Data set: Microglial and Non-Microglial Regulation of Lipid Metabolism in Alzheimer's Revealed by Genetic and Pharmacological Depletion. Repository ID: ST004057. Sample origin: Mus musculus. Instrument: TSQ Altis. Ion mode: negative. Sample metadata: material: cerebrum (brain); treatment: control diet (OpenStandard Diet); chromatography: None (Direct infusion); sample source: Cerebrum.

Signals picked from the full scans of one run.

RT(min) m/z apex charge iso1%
0.56 869.0 4.8e4 - -
0.56 977.9 4.7e4 - -
0.56 894.4 4.6e4 - -
0.57 694.4 8.7e4 - -
0.57 691.2 8.1e4 - -
0.57 872.8 5.6e4 - -
0.57 875.8 5.6e4 - -
0.57 895.1 4.7e4 - -
0.57 802.2 4.5e4 - -
0.57 854.4 4.4e4 - -
0.59 713.6 1.1e5 - -
0.59 632.9 1.0e5 - -
0.59 821.7 9.8e4 - -
0.59 837.3 8.3e4 - -
0.59 866.5 8.2e4 - -
0.59 815.3 7.9e4 - -
0.59 608.5 7.2e4 - -
0.59 640.9 7.1e4 - -
0.59 710.9 6.6e4 - -
0.59 909.4 6.6e4 - -
0.59 967.0 6.2e4 - -
0.59 924.3 5.8e4 - -
0.59 966.2 5.8e4 - -
0.59 987.1 5.1e4 - -
0.59 972.8 4.4e4 - -
0.59 940.5 4.3e4 - -
0.59 923.4 4.2e4 - -
0.60 750.7 1.7e5 - -
0.60 680.8 9.1e4 - -
0.60 804.6 8.4e4 - -
0.60 889.9 7.2e4 - -
0.60 656.1 7.0e4 - -
0.60 926.5 6.0e4 - -
0.60 731.2 5.7e4 - -
0.60 963.8 5.4e4 - -
0.60 781.1 5.0e4 - -
0.60 997.4 4.8e4 - -
0.60 955.9 4.6e4 - -
0.60 978.6 4.1e4 - -
0.61 660.8 9.3e4 - -
0.61 630.5 8.7e4 - -
0.61 759.3 8.4e4 - -
0.61 861.2 8.2e4 - -
0.61 849.3 7.8e4 - -
0.61 787.7 7.6e4 - -
0.61 820.0 7.2e4 - -
0.61 828.3 5.7e4 - -
0.61 991.5 5.1e4 - -
0.63 700.4 1.3e5 - -
0.63 679.2 1.2e5 - -
0.63 610.0 9.9e4 - -
0.63 906.5 8.7e4 - -
0.63 811.3 7.7e4 - -
0.63 852.6 7.1e4 - -
0.63 668.5 6.6e4 - -
0.63 992.1 5.9e4 - -
0.63 949.9 5.9e4 - -
0.63 970.1 5.7e4 - -
0.63 733.3 5.6e4 - -
0.63 615.1 5.4e4 - -
0.63 959.8 4.4e4 - -
0.63 998.8 4.3e4 - -
0.64 795.8 1.1e5 - -
0.64 669.0 8.9e4 - -
0.64 942.3 8.6e4 - -
0.64 616.4 8.4e4 - -
0.64 814.5 7.8e4 - -
0.64 850.1 7.6e4 - -
0.64 863.3 6.3e4 - -
0.64 649.5 6.2e4 - -
0.64 827.4 6.0e4 - -
0.64 953.7 5.8e4 - -
0.64 830.1 4.9e4 - -
0.64 988.8 4.5e4 - -
0.64 960.8 4.5e4 - -
0.65 637.3 9.4e4 - -
0.65 846.6 8.9e4 - -
0.65 642.8 8.5e4 - -
0.65 611.6 8.2e4 - -
0.65 632.1 7.3e4 - -
0.65 786.3 6.8e4 - -
0.65 859.8 5.5e4 - -
0.65 922.1 5.0e4 - -
0.67 692.9 9.3e4 - -
0.67 757.1 8.4e4 - -
0.67 819.5 7.9e4 - -
0.67 781.5 6.4e4 - -
0.67 920.7 6.3e4 - -
0.67 843.0 6.2e4 - -
0.67 831.6 6.2e4 - -
0.67 733.7 5.4e4 - -
0.68 825.0 9.0e4 - -
0.68 727.8 8.5e4 - -
0.68 663.6 8.5e4 - -
0.68 631.3 8.1e4 - -
0.68 820.9 7.5e4 - -
0.68 629.5 7.4e4 - -
0.68 664.4 6.6e4 - -
0.68 904.1 6.2e4 - -
0.68 803.9 6.0e4 - -
0.68 976.9 5.6e4 - -
0.68 969.6 5.1e4 - -
0.68 989.7 4.7e4 - -
0.68 937.8 4.3e4 - -
0.69 746.2 1.3e5 - -
0.69 729.5 1.0e5 - -
0.69 772.8 9.5e4 - -
0.69 627.7 8.9e4 - -
0.69 651.9 8.6e4 - -
0.69 739.0 8.0e4 - -
0.69 648.4 8.0e4 - -
0.69 641.1 7.8e4 - -
0.69 737.1 7.5e4 - -
0.69 771.9 7.4e4 - -
0.69 913.2 6.5e4 - -
0.69 993.5 6.2e4 1 60
0.69 779.4 5.8e4 - -
0.69 981.7 5.6e4 - -
0.69 917.1 5.5e4 - -
0.69 962.4 5.3e4 - -
0.69 974.1 4.7e4 - -
0.71 670.0 1.1e5 - -
0.71 826.4 6.9e4 - -
0.71 857.5 6.7e4 - -
0.71 980.1 6.3e4 - -
0.71 761.6 6.0e4 - -
0.71 939.7 5.3e4 - -
0.72 750.4 2.1e5 - -
0.72 638.1 8.7e4 - -
0.72 851.0 7.4e4 - -
0.72 858.5 7.3e4 - -
0.72 868.0 7.1e4 - -
0.72 978.1 6.9e4 - -
0.72 654.2 6.9e4 - -
0.72 661.1 6.6e4 - -
0.72 781.2 6.5e4 - -
0.72 826.9 6.1e4 - -
0.72 928.1 5.9e4 - -
0.72 923.0 5.3e4 - -
0.72 941.3 5.2e4 - -
0.72 875.6 5.1e4 - -
0.72 996.5 4.2e4 - -
0.73 855.2 6.5e4 - -
0.73 714.5 6.1e4 - -
0.73 801.0 5.7e4 - -
0.73 929.0 5.7e4 - -
0.75 719.5 7.0e4 - -
0.75 880.3 6.6e4 - -
0.75 871.0 5.7e4 - -
0.75 962.8 4.8e4 - -
0.75 997.5 4.8e4 - -
0.76 644.7 8.2e4 - -
0.76 738.5 8.0e4 - -
0.76 650.4 7.9e4 - -
0.76 761.4 7.3e4 - -
0.76 994.0 7.0e4 - -
0.76 782.6 7.0e4 - -
0.76 803.1 6.4e4 - -
0.76 910.6 6.2e4 - -
0.76 949.1 6.0e4 - -
0.76 971.2 5.6e4 - -
0.76 937.4 5.2e4 - -
0.78 709.7 9.4e4 - -
0.78 659.7 8.8e4 - -
0.78 604.7 8.4e4 - -
0.78 645.4 8.0e4 - -
0.78 718.6 7.4e4 - -
0.78 683.8 7.2e4 - -
0.78 973.6 6.5e4 - -
0.78 945.6 6.1e4 - -
0.78 977.3 5.9e4 - -
0.78 966.4 5.7e4 - -
0.78 885.0 5.2e4 - -
0.78 989.3 5.1e4 1 79
0.78 954.9 5.1e4 - -
0.79 638.8 8.0e4 - -
0.79 662.9 7.7e4 - -
0.79 741.4 7.3e4 - -
0.79 656.4 7.1e4 - -
0.79 845.2 7.1e4 - -
0.79 805.6 6.7e4 - -
0.79 802.2 6.6e4 - -
0.79 852.1 6.6e4 - -
0.79 960.2 4.8e4 - -
0.80 717.2 9.5e4 - -
0.80 891.6 8.2e4 - -
0.80 807.9 8.0e4 - -
0.80 752.0 7.3e4 - -
0.80 798.7 7.0e4 - -
0.80 823.9 7.0e4 - -
0.80 919.4 5.8e4 - -
0.80 780.3 5.2e4 - -
0.80 732.5 5.0e4 - -
0.80 916.4 3.4e4 - -
0.82 877.6 8.5e4 - -
0.82 887.8 7.0e4 - -
0.83 708.2 1.1e5 - -
0.83 694.2 6.7e4 - -
0.83 628.1 6.6e4 - -
0.83 894.9 5.7e4 - -
